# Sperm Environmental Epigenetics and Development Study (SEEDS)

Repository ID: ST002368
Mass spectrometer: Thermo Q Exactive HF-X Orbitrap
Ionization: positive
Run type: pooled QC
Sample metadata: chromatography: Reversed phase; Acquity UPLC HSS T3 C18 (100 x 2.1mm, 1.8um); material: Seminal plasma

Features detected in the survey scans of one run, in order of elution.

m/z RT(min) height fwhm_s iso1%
452.2104 5.98 1.5e7 5 -
452.4611 5.98 1.3e7 5 -
628.3316 5.98 7.6e6 9 -
628.0810 5.98 7.2e6 6 78
533.2864 5.98 7.0e6 6 -
533.0356 5.98 6.6e6 6 64
502.8665 5.98 4.1e6 6 -
628.8328 5.98 2.7e6 8 -
503.2676 5.98 1.5e6 9 -
837.1060 5.98 1.0e6 11 -
120.0808 6.00 2.2e7 5 -
928.6335 6.00 1.4e6 5 -
116.0707 6.03 1.3e7 32 5
134.9965 6.03 1.2e7 15 -
140.0683 6.03 4.1e6 12 -
263.1459 6.03 1.3e6 30 -
195.0991 6.03 1.3e6 17 -
122.9750 6.03 9.0e5 29 -
534.7522 6.06 2.9e6 4 -
534.5014 6.06 2.8e6 4 -
569.8103 6.06 1.9e6 4 -
646.1039 6.06 1.8e6 4 -
645.9930 6.06 1.6e6 6 -
209.0784 6.06 1.2e6 7 -
830.4180 6.06 1.0e6 9 -
830.2746 6.08 1.7e6 11 -
645.8820 6.08 1.6e6 6 -
830.1313 6.08 1.6e6 6 -
435.5591 6.08 1.3e6 9 -
968.4867 6.08 1.2e6 6 -
120.0809 6.10 2.4e7 17 9
183.0629 6.10 4.1e6 4 -
286.1241 6.10 2.7e6 24 -
624.3139 6.10 2.1e6 7 -
103.0543 6.10 2.0e6 27 -
264.1363 6.10 1.9e6 27 -
581.3941 6.10 1.3e6 9 -
136.0758 6.10 1.0e6 9 -
191.0679 6.10 1.0e6 18 -
557.8783 6.15 2.0e7 5 -
719.3939 6.15 9.6e6 5 98
558.2793 6.15 7.9e6 5 -
75.5475 6.15 2.5e6 6 -
923.4610 6.18 1.9e7 5 165
263.1306 6.18 1.5e6 32 -
750.3779 6.21 6.1e6 5 -
122.0601 6.21 5.4e6 6 -
750.5783 6.21 4.3e6 5 -
260.2170 6.21 1.8e6 6 -
733.1725 6.23 3.3e6 5 -
389.1780 6.23 2.4e6 6 -
733.3724 6.23 1.6e6 8 -
173.0289 6.26 1.9e7 38 -
163.9767 6.26 1.6e7 24 -
132.9583 6.26 1.3e7 38 -
618.3181 6.26 8.2e6 6 -
91.0390 6.26 7.1e6 714 -
167.0680 6.26 8.1e5 28 -
689.8402 6.28 2.4e7 5 -
690.0908 6.28 1.8e7 5 -
139.0730 6.28 1.6e7 15 -
552.0737 6.28 1.1e7 6 -
193.0837 6.28 3.7e6 19 10
692.7477 6.28 1.8e6 6 -
693.1487 6.28 1.5e6 6 -
692.5475 6.28 1.1e6 6 -
122.9750 6.28 9.6e5 11 -
692.9483 6.31 2.5e6 11 -
261.2248 6.31 8.8e5 6 -
770.8894 6.33 5.1e6 5 -
770.7222 6.33 4.4e6 5 105
924.8662 6.33 3.4e6 5 -
925.0675 6.33 2.9e6 5 -
771.2236 6.33 2.9e6 5 -
924.6658 6.33 2.7e6 5 -
925.2680 6.33 2.4e6 5 -
925.4677 6.33 1.7e6 8 -
770.5547 6.33 1.5e6 5 -
182.0795 6.33 1.2e6 5 -
583.5471 6.36 2.6e7 8 -
583.2965 6.36 2.4e7 8 -
773.2250 6.36 1.8e6 5 -
540.0436 6.36 1.7e6 9 -
773.0579 6.36 1.2e6 5 132
712.7741 6.36 1.1e6 11 -
135.0441 6.36 1.1e6 19 -
712.9736 6.38 1.0e6 27 -
209.0784 6.41 3.3e6 6 -
348.2379 6.41 2.5e6 8 -
342.1715 6.44 8.3e6 5 -
166.9849 6.44 8.1e6 102 -
511.7395 6.44 5.5e6 6 -
171.0992 6.44 3.5e6 17 -
140.0683 6.47 4.2e6 63 5
486.0259 6.47 3.0e6 6 -
482.0265 6.47 2.1e6 5 -
486.2766 6.47 2.0e6 6 -
650.9976 6.49 4.7e6 6 -
651.3315 6.49 2.0e6 6 -
479.3118 6.52 2.2e7 6 -
621.1183 6.54 2.3e7 5 -
166.9849 6.54 7.5e6 6 -
710.1542 6.54 2.1e6 11 -
710.3549 6.54 2.1e6 8 -
710.5554 6.54 1.6e6 10 -
782.3944 6.54 1.2e6 5 -
709.9539 6.54 1.0e6 6 -
710.7560 6.54 8.2e5 11 -
698.5544 6.57 2.0e6 11 -
302.1961 6.57 1.5e6 6 -
698.7550 6.57 1.4e6 9 -
363.7163 6.57 8.2e5 6 -
139.0730 6.60 1.9e7 21 -
683.0981 6.62 2.5e6 9 -
655.9787 6.65 1.4e7 5 113
636.6538 6.65 3.3e6 5 95
165.0887 6.65 2.5e6 11 -
569.2941 6.65 1.5e6 8 -
683.6016 6.68 2.4e7 5 45
683.3508 6.68 1.7e7 6 95
481.3273 6.68 1.4e7 5 -
546.8822 6.68 6.0e6 5 -
85.0284 6.68 2.3e6 6 -
488.2758 6.68 1.2e6 11 27
223.0940 6.68 9.6e5 6 -
637.0551 6.68 8.8e5 17 -
215.1254 6.73 2.5e6 5 -
805.7976 6.73 1.1e6 27 -
612.3348 6.76 3.4e6 9 78
433.2044 6.76 3.3e6 6 -
83.0216 6.76 1.5e6 57 -
173.0289 6.78 2.1e7 33 -
120.0809 6.78 6.8e6 6 -
715.9610 6.78 3.9e6 6 -
715.7604 6.78 3.5e6 6 -
716.1618 6.78 2.8e6 6 -
715.5600 6.78 2.2e6 6 -
716.3620 6.78 1.6e6 8 -
181.0287 6.78 1.1e6 184 -
894.6999 6.78 8.6e5 11 -
621.9157 6.78 8.5e5 6 -
132.9583 6.81 1.2e7 11 -
134.9965 6.81 1.0e7 43 -
125.0390 6.81 4.6e6 367 -
776.6421 6.81 2.3e6 8 51
776.8928 6.81 1.8e6 11 -
621.5145 6.81 1.5e6 10 -
490.2913 6.81 1.4e6 8 -
621.7156 6.81 1.4e6 8 -
621.3124 6.81 1.1e6 11 -
207.0992 6.81 9.0e5 11 -
776.7898 6.83 2.5e7 6 -
776.5894 6.83 2.4e7 6 -
776.9901 6.83 2.0e7 6 -
647.6596 6.83 1.8e7 6 -
506.2863 6.83 1.3e7 6 -
776.3892 6.83 1.1e7 6 53
777.1907 6.83 1.1e7 8 -
647.8267 6.83 1.0e7 6 -
555.2805 6.83 8.9e6 8 -
339.1776 6.86 7.7e6 6 -
486.7800 6.86 3.5e6 13 -
479.3117 6.86 3.5e6 8 36
337.1619 6.86 2.0e6 8 -
279.1590 6.86 1.1e6 10 -
231.1541 6.86 9.6e5 10 -
163.9767 6.89 1.7e7 32 -
196.0029 6.89 1.2e7 92 4
688.0836 6.89 6.9e6 6 -
687.8329 6.89 4.1e6 6 115
740.6251 6.89 1.0e6 5 -
564.4891 6.91 7.1e6 5 -
211.0941 6.91 8.7e5 19 -
215.1254 6.94 7.2e6 6 -
896.6004 6.94 1.9e6 5 -
896.8873 6.94 1.5e6 6 -
896.7440 6.94 1.5e6 9 -
897.0303 6.94 1.2e6 5 -
284.1855 6.94 8.0e5 11 -
394.2587 6.97 2.5e7 6 -
118.1227 6.97 1.8e7 89 -
163.9767 6.97 1.7e7 22 -
153.0339 6.97 1.3e6 298 -
486.2763 6.99 5.4e6 5 -
486.0255 6.99 5.0e6 10 -
820.4135 6.99 3.1e6 6 -
358.1970 6.99 1.8e6 8 -
758.8692 6.99 1.6e6 8 -
604.8030 6.99 1.4e6 13 85
758.6182 6.99 1.3e6 14 133
169.0840 6.99 9.9e5 9 -
604.5521 6.99 9.1e5 11 -
300.2167 7.02 4.0e6 5 -
605.0544 7.02 1.4e6 14 -
733.3719 7.05 2.6e7 5 -
508.3019 7.05 8.6e6 5 -
500.7807 7.05 2.3e6 11 -
272.1854 7.05 2.3e6 6 -
776.9869 7.05 2.1e6 6 -
500.5298 7.05 1.9e6 14 82
